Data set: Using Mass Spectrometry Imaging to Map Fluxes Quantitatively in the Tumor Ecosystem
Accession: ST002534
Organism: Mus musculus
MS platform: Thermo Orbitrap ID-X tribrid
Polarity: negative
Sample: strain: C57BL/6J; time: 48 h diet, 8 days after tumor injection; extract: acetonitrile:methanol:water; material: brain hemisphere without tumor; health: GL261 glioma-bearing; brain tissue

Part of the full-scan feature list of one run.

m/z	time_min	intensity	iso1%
88.040	5.52	6.5e3	-
116.934	5.52	5.9e3	-
127.897	5.52	4.8e3	-
99.020	5.52	4.0e3	-
117.019	5.52	3.6e3	-
487.140	5.52	3.6e3	-
196.867	5.52	3.4e3	-
175.012	5.52	3.0e3	-
490.154	5.52	2.3e3	-
165.034	5.52	2.3e3	-
89.941	5.52	2.2e3	-
223.798	5.52	2.2e3	-
125.900	5.55	1.6e4	-
114.936	5.55	1.1e4	-
119.017	5.55	1.0e4	-
130.931	5.55	8.7e3	-
156.946	5.55	8.1e3	-
214.833	5.55	7.4e3	15
77.970	5.55	7.1e3	-
484.129	5.55	6.9e3	38
212.835	5.55	5.8e3	-
134.866	5.55	5.1e3	-
194.869	5.55	5.0e3	-
74.991	5.55	3.8e3	-
121.029	5.55	3.4e3	-
203.834	5.55	3.3e3	-
118.014	5.55	2.6e3	-
105.935	5.55	2.2e3	-
175.034	5.55	2.2e3	-
82.030	5.55	1.9e3	-
364.059	5.55	1.8e3	-
174.333	5.55	1.8e3	-
272.923	5.55	1.8e3	-
100.040	5.55	1.8e3	-
375.002	5.55	1.7e3	-
180.037	5.57	1.9e4	-
90.019	5.57	1.9e4	-
132.868	5.57	1.7e4	-
178.032	5.57	1.5e4	16
358.047	5.57	1.5e4	-
253.002	5.57	1.4e4	-
187.092	5.57	1.1e4	-
174.957	5.57	1.0e4	-
71.014	5.57	9.1e3	11
173.496	5.57	8.6e3	-
234.992	5.57	8.2e3	-
175.017	5.57	8.1e3	-
92.022	5.57	7.1e3	-
102.056	5.57	6.0e3	-
356.074	5.57	5.8e3	-
78.967	5.57	5.1e3	-
175.039	5.57	4.7e3	-
175.036	5.57	4.6e3	-
470.063	5.57	4.6e3	-
175.008	5.57	4.3e3	-
190.036	5.57	4.2e3	-
175.082	5.57	3.4e3	-
175.014	5.57	3.2e3	-
393.013	5.57	3.1e3	-
175.037	5.57	2.9e3	-
205.832	5.57	2.9e3	-
368.056	5.57	2.8e3	-
389.013	5.57	2.7e3	-
185.084	5.57	2.6e3	-
174.967	5.57	2.5e3	-
161.045	5.57	2.4e3	-
174.015	5.60	2.4e4	19
350.049	5.60	1.3e4	-
89.024	5.60	1.3e4	-
354.067	5.60	1.3e4	37
115.002	5.60	1.2e4	-
365.063	5.60	1.0e4	-
197.007	5.60	9.9e3	-
134.865	5.60	7.5e3	-
379.059	5.60	7.2e3	-
136.863	5.60	6.3e3	-
183.049	5.60	4.9e3	-
437.022	5.60	4.2e3	-
362.053	5.60	3.9e3	38
386.114	5.60	3.0e3	-
391.083	5.60	2.9e3	-
184.082	5.60	2.9e3	-
102.020	5.60	2.8e3	-
201.021	5.60	2.8e3	-
363.097	5.60	2.5e3	-
364.067	5.60	2.5e3	-
169.098	5.60	2.3e3	-
175.041	5.60	2.3e3	-
84.009	5.60	1.9e3	-
207.014	5.60	1.8e3	-
83.024	5.60	1.8e3	-
127.004	5.60	1.7e3	-
175.049	5.60	1.7e3	-
187.092	5.63	1.4e4	-
85.030	5.63	8.4e3	-
372.030	5.63	7.4e3	-
113.024	5.63	4.3e3	-
87.003	5.63	3.4e3	-
155.002	5.63	3.3e3	-
257.007	5.63	2.4e3	-
571.055	5.63	2.0e3	-
186.088	5.63	1.9e3	-
376.049	5.63	1.7e3	-
104.043	5.66	1.1e4	-
178.051	5.66	4.0e3	-
274.950	5.66	2.8e3	-
143.108	5.66	2.3e3	-
159.066	5.66	2.0e3	-
395.020	5.66	1.9e3	-
126.905	5.69	2.3e4	-
116.928	5.69	2.1e4	-
367.052	5.69	1.9e4	-
172.958	5.69	1.5e4	-
385.063	5.69	1.5e4	16
174.956	5.69	1.1e4	-
156.946	5.69	7.7e3	-
157.123	5.69	6.6e3	-
134.047	5.69	5.8e3	-
278.999	5.69	4.2e3	-
121.029	5.69	3.7e3	-
434.954	5.69	3.1e3	-
355.979	5.69	2.6e3	-
93.009	5.69	2.3e3	-
80.965	5.69	2.2e3	-
259.007	5.69	1.9e3	-
129.092	5.69	1.8e3	-
236.106	5.69	1.7e3	-
356.976	5.73	1.0e4	-
194.905	5.73	8.5e3	-
75.009	5.73	4.3e3	-
98.025	5.73	4.2e3	-
572.080	5.73	3.6e3	-
159.030	5.73	3.4e3	-
244.041	5.73	3.4e3	-
234.923	5.73	3.1e3	-
293.137	5.73	2.2e3	-
89.024	5.76	1.2e4	-
194.940	5.76	7.8e3	-
181.072	5.76	7.5e3	-
577.097	5.76	4.3e3	-
330.979	5.76	3.0e3	-
196.062	5.76	2.0e3	-
352.962	5.76	1.7e3	-
336.899	5.79	9.1e3	18
154.945	5.79	7.9e3	-
155.947	5.79	5.3e3	13
198.954	5.79	5.0e3	-
130.931	5.79	2.8e3	-
258.921	5.79	2.7e3	-
74.025	5.79	2.5e3	-
474.843	5.79	2.5e3	-
335.902	5.79	2.4e3	-
298.914	5.79	2.1e3	-
236.005	5.79	1.9e3	-
122.968	5.79	1.9e3	-
93.001	5.82	2.7e4	-
95.980	5.82	2.7e4	-
254.016	5.82	2.2e4	5
232.925	5.82	1.9e4	-
159.030	5.82	1.5e4	-
173.958	5.82	7.3e3	-
100.986	5.82	6.8e3	-
276.932	5.82	6.2e3	-
92.022	5.82	5.9e3	-
98.025	5.82	5.3e3	-
292.892	5.82	5.2e3	-
310.902	5.82	5.0e3	-
135.030	5.82	4.6e3	-
247.104	5.82	4.2e3	-
144.975	5.82	4.1e3	-
121.030	5.82	3.5e3	-
364.984	5.82	3.4e3	-
267.073	5.82	3.3e3	-
157.014	5.82	3.1e3	-
414.876	5.82	2.9e3	-
166.957	5.82	2.9e3	-
233.924	5.82	2.9e3	-
176.929	5.82	2.9e3	-
90.019	5.82	2.7e3	-
79.957	5.82	2.7e3	-
260.036	5.82	2.6e3	-
179.056	5.82	2.5e3	-
234.932	5.82	2.3e3	-
382.996	5.82	2.3e3	-
396.865	5.82	2.3e3	-
105.038	5.82	2.2e3	-
192.911	5.82	2.1e3	-
160.949	5.82	2.0e3	-
116.960	5.82	2.0e3	-
247.032	5.82	2.0e3	-
197.958	5.82	2.0e3	-
358.880	5.82	1.9e3	-
210.034	5.82	1.8e3	-
134.973	5.82	1.7e3	-
235.954	5.85	2.5e4	-
91.031	5.85	1.4e4	-
75.962	5.85	1.3e4	-
99.926	5.85	1.1e4	-
201.071	5.85	1.1e4	-
272.884	5.85	7.6e3	-
